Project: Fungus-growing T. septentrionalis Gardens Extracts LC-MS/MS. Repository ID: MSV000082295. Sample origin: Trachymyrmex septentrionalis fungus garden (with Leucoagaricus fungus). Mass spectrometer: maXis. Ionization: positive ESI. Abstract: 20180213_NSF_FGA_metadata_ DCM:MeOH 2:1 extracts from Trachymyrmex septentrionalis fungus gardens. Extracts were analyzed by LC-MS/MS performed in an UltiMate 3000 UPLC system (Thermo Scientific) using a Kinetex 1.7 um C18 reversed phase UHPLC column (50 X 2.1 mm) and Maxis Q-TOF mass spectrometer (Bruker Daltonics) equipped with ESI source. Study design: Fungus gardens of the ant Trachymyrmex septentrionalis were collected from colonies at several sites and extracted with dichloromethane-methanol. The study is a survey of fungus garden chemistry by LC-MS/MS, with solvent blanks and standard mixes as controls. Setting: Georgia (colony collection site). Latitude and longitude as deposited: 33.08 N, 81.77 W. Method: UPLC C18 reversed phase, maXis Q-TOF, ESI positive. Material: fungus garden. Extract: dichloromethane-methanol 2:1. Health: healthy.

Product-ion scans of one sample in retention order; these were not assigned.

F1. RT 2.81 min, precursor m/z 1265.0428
Ion m/z,intensity
172.038,11
297.167,9
412.884,10
570.719,8
582.593,10
584.692,8
622.004,14
635.978,7
643.916,13
643.997,100
645.021,16
754.667,10
820.230,15
822.519,10
857.965,8
958.654,11
968.454,9
1005.621,9
1011.833,8
1018.601,11
1137.709,8
1165.893,10

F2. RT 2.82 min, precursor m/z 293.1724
Ion m/z,intensity
139.979,7
143.954,7
165.877,6
176.896,2
181.137,4
186.103,4
195.097,4
206.074,10
231.916,3
257.150,6
275.159,20
276.168,4
293.176,100

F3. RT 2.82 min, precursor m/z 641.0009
Ion m/z,intensity
168.071,7
263.176,9
279.973,9
298.948,6
355.082,7
367.044,8
385.867,6
393.970,7
429.887,9
443.957,7
453.982,5
455.974,5
512.826,6
540.001,14
546.961,7
581.124,9
582.017,6
583.013,8
590.116,5
602.029,100
603.024,7
623.970,9

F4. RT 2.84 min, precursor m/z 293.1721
Ion m/z,intensity
165.032,44
190.039,39
212.864,31
224.103,22
257.154,36
275.154,90
275.185,100
275.812,13
276.173,23

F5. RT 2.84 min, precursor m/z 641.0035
Ion m/z,intensity
156.064,12
176.036,15
290.962,10
310.697,12
310.881,14
314.953,10
387.078,11
402.717,10
480.007,14
509.904,11
517.998,12
518.033,12
526.999,12
540.026,12
562.000,10
582.046,10
601.927,11
602.030,100
602.996,13
604.020,18
630.993,10
641.004,15

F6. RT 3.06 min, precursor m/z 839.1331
Ion m/z,intensity
191.053,9
217.066,9
218.077,11
218.113,100
218.166,10
218.276,10
219.102,9
383.923,4
386.014,7
425.816,8
582.244,7
589.788,4
601.917,7
622.027,7
643.970,5
643.998,5
658.007,6
669.308,10
695.902,6
705.984,4
716.948,7
765.615,6

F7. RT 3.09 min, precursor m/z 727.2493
Ion m/z,intensity
207.097,8
211.024,42
229.036,27
247.051,100
249.055,7
249.078,16
265.057,26
365.082,16
366.086,10
383.105,77
384.101,23
385.117,20
398.957,10
399.371,8
401.117,58
402.117,24
420.117,8
485.036,8
529.986,9
530.050,8
706.022,8
725.209,9

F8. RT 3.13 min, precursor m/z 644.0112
Ion m/z,intensity
207.834,16
233.082,18
268.983,13
310.179,12
318.095,12
335.153,17
386.144,17
415.668,14
417.996,15
457.009,15
485.110,13
520.830,11
540.964,16
562.000,12
563.017,15
568.833,20
570.238,12
602.043,100
603.018,30
619.974,15
637.972,20
644.020,58

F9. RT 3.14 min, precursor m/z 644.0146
Ion m/z,intensity
168.970,14
184.981,14
191.965,13
213.080,15
247.928,12
267.156,11
278.095,12
310.196,11
391.968,12
392.831,15
393.975,26
440.834,16
453.215,19
490.065,11
535.914,14
539.994,24
543.003,16
581.979,17
582.039,15
602.022,100
603.002,15
639.951,13

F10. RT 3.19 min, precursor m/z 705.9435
Ion m/z,intensity
107.967,17
110.063,20
153.016,15
213.127,14
326.049,11
358.147,11
361.880,11
399.193,13
417.075,11
602.917,14
608.401,10
611.956,10
622.020,18
639.967,13
643.961,35
644.020,100
645.005,27
652.191,11
657.993,9
675.991,14
685.965,9
701.994,13

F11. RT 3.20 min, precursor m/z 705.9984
Ion m/z,intensity
157.073,9
192.064,17
270.047,16
390.035,10
423.025,9
424.828,9
428.120,14
513.908,8
534.181,9
564.041,7
567.156,8
591.251,10
601.963,7
603.854,8
604.090,8
644.014,100
644.965,12
645.017,11
651.734,12
657.987,12
687.081,10
705.991,57

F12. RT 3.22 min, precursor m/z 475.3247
Ion m/z,intensity
155.041,7
188.045,4
188.170,3
191.102,10
204.064,5
215.026,11
231.008,8
251.926,10
274.001,8
317.071,5
320.080,4
345.146,9
356.966,4
389.125,4
393.121,8
399.957,4
400.084,8
411.080,5
429.284,5
475.321,100
